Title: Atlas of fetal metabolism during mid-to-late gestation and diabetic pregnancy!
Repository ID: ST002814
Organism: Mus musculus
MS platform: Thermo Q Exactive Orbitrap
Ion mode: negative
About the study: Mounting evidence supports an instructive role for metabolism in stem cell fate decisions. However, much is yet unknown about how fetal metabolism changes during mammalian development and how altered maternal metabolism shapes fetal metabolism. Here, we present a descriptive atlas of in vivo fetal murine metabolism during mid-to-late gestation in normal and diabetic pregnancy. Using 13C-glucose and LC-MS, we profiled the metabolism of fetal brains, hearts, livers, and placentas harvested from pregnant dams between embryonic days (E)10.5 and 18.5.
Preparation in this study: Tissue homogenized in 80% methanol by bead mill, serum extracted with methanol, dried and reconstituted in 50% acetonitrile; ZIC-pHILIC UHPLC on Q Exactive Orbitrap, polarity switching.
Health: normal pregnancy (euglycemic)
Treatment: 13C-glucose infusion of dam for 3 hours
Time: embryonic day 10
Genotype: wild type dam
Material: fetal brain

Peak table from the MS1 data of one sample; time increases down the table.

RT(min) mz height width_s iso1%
18.33 122.975 2.3e5 19 -
18.33 228.955 2.3e5 38 -
18.33 376.904 2.2e5 25 -
18.33 188.955 2.2e5 25 -
18.33 162.934 2.2e5 19 -
18.33 334.825 2.2e5 25 -
18.33 162.966 2.0e5 25 -
18.33 400.773 2.0e5 19 -
18.33 202.951 2.0e5 29 -
18.33 844.718 1.8e5 32 -
18.33 188.923 1.7e5 29 -
18.33 315.400 1.6e5 16 56
18.33 140.957 1.6e5 35 -
18.33 188.918 1.5e5 25 -
18.33 228.904 1.5e5 29 -
18.33 416.897 1.5e5 22 -
18.33 122.947 1.5e5 28 -
18.33 866.711 1.5e5 25 -
18.33 560.312 1.4e5 16 44
18.33 683.435 1.4e5 42 -
18.33 228.884 1.4e5 25 -
18.33 140.982 1.3e5 25 -
18.33 261.916 1.3e5 29 -
18.33 143.031 1.2e5 38 -
18.33 749.755 1.2e5 22 -
18.33 73.726 1.2e5 25 -
18.33 139.992 1.2e5 29 -
18.33 100.970 1.0e5 32 -
18.33 286.923 9.8e4 28 -
18.33 621.810 9.7e4 25 -
18.33 246.896 9.4e4 32 -
18.33 612.766 8.7e4 19 -
18.33 182.998 8.7e4 25 -
18.33 162.972 8.3e4 13 -
18.33 149.976 8.1e4 35 -
18.33 813.728 7.9e4 32 -
18.33 144.954 7.7e4 45 -
18.33 873.372 7.7e4 32 -
18.33 674.793 7.6e4 25 -
18.33 480.849 7.2e4 22 -
